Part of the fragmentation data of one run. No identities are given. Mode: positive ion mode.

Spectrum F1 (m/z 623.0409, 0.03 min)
over 10%: 393.9697 455.9885 475.9951 477.9876 540.0063 558.0178 623.0321
up to 10%: 289.9429 309.9517 331.9528 351.9608 395.9664 413.9778 415.9725 457.9866 478.9886 541.0076

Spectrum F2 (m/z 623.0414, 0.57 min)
over 10%: 331.9528 393.9700 413.9742 415.9720 455.9889 475.9937 477.9895 540.0056 541.0080 558.0168
up to 10%: 351.9587 353.9535 457.9812

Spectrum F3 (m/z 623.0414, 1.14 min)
over 10%: 393.9705 415.9722 455.9873 475.9965 477.9894 540.0062 541.0098 558.0159
up to 10%: 289.9413 329.9593 331.9521 351.9580 353.9582 413.9790 457.9818 478.9961

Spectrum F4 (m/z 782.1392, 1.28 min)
over 10%: 144.0805 145.0816 157.0848 161.1083 622.0244
up to 10%: 143.0705

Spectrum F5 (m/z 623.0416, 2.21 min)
over 10%: 331.9556 393.9700 413.9766 415.9738 455.9902 475.9919 477.9903 540.0058 541.0089 558.0158
up to 10%: 333.9483 351.9625 457.9828

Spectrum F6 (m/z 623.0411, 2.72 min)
over 10%: 393.9696 413.9773 415.9718 455.9897 475.9951 477.9898 540.0063 541.0082 558.0176 623.0322
up to 10%: 289.9407 331.9560 333.9529 351.9588 353.9532 395.9700 457.9873

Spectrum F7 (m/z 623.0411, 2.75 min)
over 10%: 393.9717 413.9754 415.9719 455.9871 475.9923 477.9889 540.0045 541.0116 558.0167 623.0319
up to 10%: 125.9905 291.9397 331.9546 351.9595 395.9644 457.9901

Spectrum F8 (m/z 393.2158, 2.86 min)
over 10%: 70.0642 86.0954 102.0562 110.0714 116.0715 120.0818 175.1197 217.0852

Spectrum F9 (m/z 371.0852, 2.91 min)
over 10%: 187.0066 205.0168 206.0188 223.0274 241.0379
up to 10%: 58.9601 86.0958 110.0706 161.0243 188.0084 190.9969 207.0227 224.0314 225.0976 242.0415 247.9313 259.0503 260.0527

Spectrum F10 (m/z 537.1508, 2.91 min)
over 10%: 205.0172 223.0274 241.0388 259.0505 371.0796 389.0914
up to 10%: 187.0069 191.0694 206.0182 224.0306 225.0272 242.0429 243.0475 245.0385 372.0798 390.0967 391.0970 441.0286

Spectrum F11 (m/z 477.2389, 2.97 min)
over 10%: 84.0458 84.0806 102.0546 120.0805 128.0721 137.0698 159.0949 228.1311 271.0450

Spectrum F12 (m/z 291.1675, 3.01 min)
over 10%: 72.0802 98.0596 114.1018 115.0857 131.1289 157.1081 201.0541 235.0757 236.0800 252.0765 263.0686 267.1025 277.0871 278.0574 279.0571
up to 10%: 175.0378 207.0814 253.0842

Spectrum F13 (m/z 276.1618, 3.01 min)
over 10%: 72.0814 98.0589 114.1027 120.0801 131.1289 157.1082 219.0818 235.0744 237.0895 247.0751 263.0707 265.0857 266.0887
up to 10%: 171.0445 197.0996 207.0787 220.0846 264.0729

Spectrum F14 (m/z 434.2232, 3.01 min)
over 10%: 87.0441 89.0578 98.0981 107.0494 120.0804 123.0425 133.0546 140.0464 155.0706 183.0655 184.0708 188.0655 193.0864 194.0887 265.0828 286.0006 324.8731 434.2208

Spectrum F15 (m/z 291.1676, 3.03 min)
over 10%: 72.0799 97.0733 98.0591 114.1015 131.1281 157.1068 201.0551 207.0823 235.0741 263.0708 267.1005 277.0861 278.0569 279.0597 280.0719
up to 10%: 115.0866 217.0643 264.0761

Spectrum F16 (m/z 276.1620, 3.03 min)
over 10%: 72.0797 97.0749 98.0597 114.1017 120.0802 131.1282 157.1078 171.0434 207.0786 219.0783 235.0741 237.0910 247.0753 263.0689 264.0756 265.0846 266.0877
up to 10%: 183.1033

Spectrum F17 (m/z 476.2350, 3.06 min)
over 10%: 177.0538 221.0792 222.0835
up to 10%: 70.0652 100.1136 120.0801 129.1032 147.1148 204.0797 205.1306 206.0592 273.1068 287.1418 304.1636 342.1645 356.1656 417.1512 473.2222

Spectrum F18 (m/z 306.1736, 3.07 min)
over 10%: 72.0814 97.0756 98.0583 110.0733 114.1020 115.0863 131.1286 157.1091 201.0578 206.1177 211.0986 225.0784 233.0569 266.0862 283.1792 293.0827 294.0925 297.1122

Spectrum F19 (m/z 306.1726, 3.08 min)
over 10%: 72.0805 97.0767 98.0595 112.0872 114.1014 115.0874 131.1280 157.1084 158.1132 201.0526 211.0968 212.1028 233.0583 237.0936 265.0838 266.0908 292.0742 293.0785

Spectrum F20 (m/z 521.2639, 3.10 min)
over 10%: 120.0784 123.0425 129.1012 130.0610 136.0748 162.0893 180.1036 213.1226 215.1416 229.1523 264.1244 343.1692 371.1532

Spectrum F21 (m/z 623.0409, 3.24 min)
over 10%: 393.9679 413.9802 415.9704 455.9876 475.9921 477.9907 540.0052 558.0159 623.0323
up to 10%: 289.9415 331.9512 333.9471 351.9591 457.9828 541.0102

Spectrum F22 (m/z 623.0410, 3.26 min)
over 10%: 393.9709 413.9765 415.9707 455.9902 475.9924 477.9880 540.0066 541.0078 558.0176
up to 10%: 125.9906 289.9423 331.9525 351.9606 353.9561 457.9840 478.9834

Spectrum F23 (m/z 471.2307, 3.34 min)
over 10%: 97.0752 98.0598 115.0861 157.1080 223.0751 255.1020 256.1057 297.1125 298.1152 315.1222 471.2240
up to 10%: 114.1018 158.1096 203.0710 295.0997 313.1067 316.1237 341.1027

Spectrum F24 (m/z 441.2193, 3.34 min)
over 10%: 97.0739 98.0607 114.1012 115.0864 157.1065 158.1096 223.0769 225.0915 267.1007 285.1107 286.1191
up to 10%: 70.0631 86.0954 226.0962 283.0939 312.8810 382.1651 424.1831

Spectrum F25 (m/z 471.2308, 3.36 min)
over 10%: 98.0597 114.1019 115.0853 157.1078 223.0765 253.0848 255.1018 256.1048 297.1111 298.1165 315.1237
up to 10%: 97.0762 140.0816 158.1108 224.0812 269.1194 295.0971 313.1046

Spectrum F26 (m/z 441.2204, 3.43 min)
over 10%: 97.0753 98.0592 114.1024 115.0856 157.1080 223.0748 225.0908 226.0945 265.0880 267.1031 283.0951 285.1124 441.2140
up to 10%: 110.0705 131.0476 140.0809 268.1042 291.0643

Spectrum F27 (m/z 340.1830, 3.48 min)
over 10%: 84.0809 124.0737 136.0742 136.1083 147.1209 164.0683 232.9619 340.1788

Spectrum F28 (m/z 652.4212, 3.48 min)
over 10%: 89.0602 129.0574 133.0856 177.1113 355.1788 500.4596 607.3179 622.0390

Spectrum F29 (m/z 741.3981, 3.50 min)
over 10%: 741.3874
up to 10%: 134.9943 404.1056 688.6116 739.2362

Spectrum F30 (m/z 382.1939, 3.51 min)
over 10%: 382.1891
up to 10%: 86.0952 87.0446 120.0790 129.1028 145.0155 217.1013 260.1313 296.1502 305.1599 345.0832 364.1611 374.3969 375.2174 379.1759 379.6827 380.1718

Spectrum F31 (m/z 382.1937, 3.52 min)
over 10%: 63.8828 69.0339 133.1014 180.1006 281.0982 289.0901 349.1829 379.1885 379.6761

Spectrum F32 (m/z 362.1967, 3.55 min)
over 10%: 120.0812 125.0833 192.0942 245.0804 284.8766 297.0970 359.6836

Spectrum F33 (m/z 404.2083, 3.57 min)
over 10%: 89.0564 159.0680 166.0917 196.1033 225.1645 236.0559 260.1010 279.1319 307.0624 316.0275 325.0988 347.1714 375.2020 391.1914 401.1965 401.3378 401.6951 402.2025

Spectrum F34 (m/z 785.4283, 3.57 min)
over 10%: 622.0374 644.0187 764.4485

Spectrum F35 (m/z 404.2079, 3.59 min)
over 10%: 89.0589 108.0893 124.0819 144.0794 164.9881 166.0846 206.1172 279.1309 322.6501 402.1994

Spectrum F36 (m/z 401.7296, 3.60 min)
over 10%: 124.0798 206.1182 220.0619 239.0617 261.1203 279.1310 325.0347 400.1595

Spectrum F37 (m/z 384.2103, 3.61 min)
over 10%: 384.2053
up to 10%: 72.0830 102.0199 133.0859 136.0738 180.1019 251.0771 255.0641 258.1315 259.1331 260.1242 308.1600 313.2091 331.2105 355.1119 359.0309 381.7014 382.1997

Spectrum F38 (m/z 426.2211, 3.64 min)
over 10%: 426.2158
up to 10%: 69.0337 87.0411 89.0571 144.0825 177.1109 180.1023 188.9230 199.1854 235.0950 304.1376 328.6717 331.2095 401.6996 403.1953 419.0299 423.2022 423.7054

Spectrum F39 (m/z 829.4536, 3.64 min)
over 10%: 829.4467
up to 10%: 607.6967 622.0243

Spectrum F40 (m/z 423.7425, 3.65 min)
over 10%: 87.0436 133.0842 136.0841 177.1100 180.0996 238.0371 264.1193 287.1332 303.1295 343.0963 350.1873 374.4466 402.1963 403.2312 416.4758

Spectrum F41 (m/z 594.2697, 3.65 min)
over 10%: 124.0756 292.0970 343.1646
up to 10%: 158.9607 161.0553 180.1007 181.1100 200.0523 243.0871 293.0964 294.0958 299.1373 303.1650 345.2327 463.5642 468.1552 498.9498 573.7263

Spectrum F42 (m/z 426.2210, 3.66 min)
over 10%: 180.1011 426.2152
up to 10%: 89.0600 90.9752 99.0433 166.0910 181.1034 213.0974 218.2655 282.1274 303.1393 357.0978 369.1097 406.1487 408.2077 420.1672 423.2103 423.7156

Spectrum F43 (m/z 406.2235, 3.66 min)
over 10%: 89.0606 133.0836 166.0891 175.0135 177.1107 178.1149 206.1169 261.1024 262.1059 279.1327 291.1666 320.1243 363.1282 365.6692 383.2191 403.7120 404.2011 404.7088

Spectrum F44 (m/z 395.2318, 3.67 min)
over 10%: 89.0594 124.0743 133.0856 144.0774 177.1104 180.1013 303.1676
up to 10%: 86.0940 120.0827 130.9979 163.0757 181.1026 221.1385 225.1664 254.1854 342.2412 377.2835 393.2155

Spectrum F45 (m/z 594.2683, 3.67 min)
over 10%: 180.1025 292.0963 293.0997
up to 10%: 185.1032 294.0938 313.1567 343.1531 344.1672 361.1104 411.2306 531.1606 537.1890 578.2643 592.2966

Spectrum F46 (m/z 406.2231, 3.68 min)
over 10%: 76.0402 89.0589 99.9865 166.0870 206.1179 219.1185 240.1060 261.1222 278.1089 279.1325 294.0465 326.9035 335.2065 337.1561 341.1890 403.2069 404.2211 404.7053

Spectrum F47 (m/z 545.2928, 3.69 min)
over 10%: 542.2750 545.2866
up to 10%: 169.0978 180.1025 186.0758 231.1656 261.1315 276.1256 300.1404 337.3445 431.2137 480.9062 542.7794 543.2780 543.3328

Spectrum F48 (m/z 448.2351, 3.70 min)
over 10%: 448.2285
up to 10%: 89.0596 129.0534 133.0863 166.0881 177.1158 247.1379 303.1656 308.1154 349.1814 364.1697 423.6996 437.2367 445.2192 445.7216 446.2285 446.2675 446.7197

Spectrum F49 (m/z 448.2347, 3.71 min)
over 10%: 116.0714 124.0755 180.1025 182.0752 208.1010 299.1414 303.1130 341.1472 343.1554 347.1676 377.1593 391.2046 393.2006 423.1710 445.2180 445.7179 446.2223 446.7216

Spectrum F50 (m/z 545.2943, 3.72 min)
over 10%: 133.0854 542.7817 545.2877
up to 10%: 159.0934 171.1116 180.1037 215.0251 300.1625 379.9622 394.1805 419.1582 430.1507 542.2714 543.2813

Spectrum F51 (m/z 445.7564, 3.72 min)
over 10%: 99.0437 124.0738 149.0611 224.9402 241.1201 326.1393 333.8128 362.1618 383.6784 391.1838

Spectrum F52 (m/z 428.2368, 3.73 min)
over 10%: 428.2309
up to 10%: 86.0951 89.0628 125.0606 133.0861 136.0747 144.0757 166.0943 179.9628 301.1186 303.1576 304.0844 304.1101 305.1169 425.2164 425.7208 426.2124 426.7130

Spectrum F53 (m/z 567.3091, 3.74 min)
over 10%: 89.0531 111.0479 133.0887 177.1089 180.1032 195.1173 216.9430 226.9489 231.0802 262.0800 303.1771 451.2314 514.8152 564.2996 564.7917 565.2921

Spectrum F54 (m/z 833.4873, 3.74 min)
over 10%: 211.1526 482.2314 617.7440 695.9521 829.4342 830.3649 830.4440

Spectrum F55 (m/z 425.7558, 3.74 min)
over 10%: 84.0820 133.0849 301.1479 303.1302 344.7719 345.2040 375.8823 377.0172 393.0843 425.7552

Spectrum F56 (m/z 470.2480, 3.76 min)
over 10%: 470.2420
up to 10%: 83.0506 89.0585 120.0820 156.0770 180.1018 182.1013 325.1608 347.1713 349.1826 393.2182 403.0741 408.1054 437.2372 467.2355 467.7361 468.2426 468.3065

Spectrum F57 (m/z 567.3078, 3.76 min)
over 10%: 89.0600 133.0843 137.0595 177.1121 180.1026 243.1358 303.1750 391.0750 459.1837 460.1944 484.0682 519.1964 522.2426 564.2852 564.7947 565.1599 565.3102

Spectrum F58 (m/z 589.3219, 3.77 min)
over 10%: 89.0581 133.0847 177.1098 303.1713 393.2123 586.3021 586.7994 587.3134
up to 10%: 87.0453 217.1046 437.2307 449.1643 472.1626 531.1207 578.3120

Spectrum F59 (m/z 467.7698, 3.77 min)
over 10%: 110.0740 112.0859 128.0697 156.0756 180.1057 199.9244 303.1659 326.1527 327.1310 421.2851 428.8647 429.0328 437.2316

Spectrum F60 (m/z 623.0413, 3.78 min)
over 10%: 393.9711 413.9786 415.9734 455.9852 475.9969 477.9905 540.0069 558.0162 623.0331
up to 10%: 222.1140 289.9424 331.9537 351.9593 353.9564 541.0082 559.0210 589.3111 589.8114

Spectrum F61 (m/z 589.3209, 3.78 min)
over 10%: 586.3076 586.8020 589.3123
up to 10%: 84.0835 89.0573 124.0766 133.0829 175.0923 180.0995 305.1577 327.1388 349.1972 419.1279 452.0629 455.2155 505.1916 542.0271 587.2982

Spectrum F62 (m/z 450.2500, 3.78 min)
over 10%: 450.2436
up to 10%: 89.0606 102.0564 120.0889 133.0858 144.0769 159.0902 166.0892 180.1051 212.1160 326.1284 430.2168 447.2336 447.7299 448.2309 448.7259

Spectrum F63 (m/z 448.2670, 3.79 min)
over 10%: 59.0720 124.0786 180.0998 183.0624 232.1318 321.0883 324.1078 336.1081

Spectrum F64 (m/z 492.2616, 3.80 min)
over 10%: 492.2544
up to 10%: 89.0583 90.9789 99.0469 186.0941 210.1253 288.9241 290.0635 331.1631 357.0949 374.1840 388.8895 443.0500 471.1831 474.2502 489.2494 489.7433 490.2501

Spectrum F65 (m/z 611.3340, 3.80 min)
over 10%: 89.0591 133.0855 177.1132 283.1777 608.3162 608.8155 609.3189 609.8246
up to 10%: 87.0449 155.0698 238.1757 261.1358 283.1165 287.1483 303.1758 371.2155 479.4942 560.2814

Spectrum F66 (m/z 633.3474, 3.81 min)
over 10%: 303.1708 309.1604 319.1700 373.1885 437.2263 526.8553 532.0621 541.6952 560.9820 630.3256 630.8417 631.2842 631.3341 631.4098

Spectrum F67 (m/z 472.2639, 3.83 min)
over 10%: 120.0786 122.0656 180.1050 284.1435 340.9908 344.1728 345.1771 346.1778 347.1621 348.0775 348.1716 427.0698 456.2014 469.2490 469.7444 470.2427 470.7409

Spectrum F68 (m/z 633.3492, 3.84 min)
over 10%: 133.0847 630.3289 630.8296 633.3405
up to 10%: 89.0593 131.0703 221.1403 239.1544 303.1711 371.2267 401.9016 407.2418 463.2585 480.6599 622.0224 622.3445 631.3290 631.8314

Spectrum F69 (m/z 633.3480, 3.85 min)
over 10%: 89.0600 133.0848 177.1107 305.1561 630.3280 630.8329 631.3322 631.8424
up to 10%: 87.0422 199.0937 221.1384 261.1310 349.1842 437.2275 481.2669 547.2788 622.0262 622.8552

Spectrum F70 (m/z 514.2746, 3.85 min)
over 10%: 143.1167 166.0879 227.1779 229.1498 230.1459 349.1956 368.1543 447.0997 511.2613 511.7424 512.2159 512.2605

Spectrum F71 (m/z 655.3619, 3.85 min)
over 10%: 652.3413 655.3523
up to 10%: 87.0456 89.0583 133.0886 177.1103 221.1379 265.1354 349.1743 393.2076 411.1125 496.2234 544.9330 575.1396 630.3256 652.8412 653.3440 653.8557

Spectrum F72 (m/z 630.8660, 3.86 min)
over 10%: 89.0586 133.0876 177.1118 199.0992 243.1239 287.1469 303.1697 325.0986 331.1768 349.1823 381.1490 393.2189 419.2322 437.2370 481.2668 618.4294 622.3546 629.3041

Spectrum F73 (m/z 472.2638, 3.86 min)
over 10%: 156.0762 343.1758 344.1743 345.1782 346.1764 447.0973 448.0935 469.2558 469.3099 470.2545 470.3115
up to 10%: 89.0616 157.0781 177.1138 200.9501 330.1207 429.0810 469.7544

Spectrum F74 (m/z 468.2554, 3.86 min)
over 10%: 110.0705 156.0756 285.1573 343.1667 344.1733 345.1733
up to 10%: 120.0804 157.0806 211.1232 212.1313 225.1353 271.1437 283.1413 284.1497 286.1671 346.1770 466.2869 468.2496

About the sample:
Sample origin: Homo sapiens
Instrument: maXis
Preparation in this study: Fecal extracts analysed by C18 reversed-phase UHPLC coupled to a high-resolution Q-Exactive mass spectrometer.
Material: feces
Clinical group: healthy
Title: IBD Severity Part 2 Human Samples
Keywords: Human, IBD, Fecal, Serum
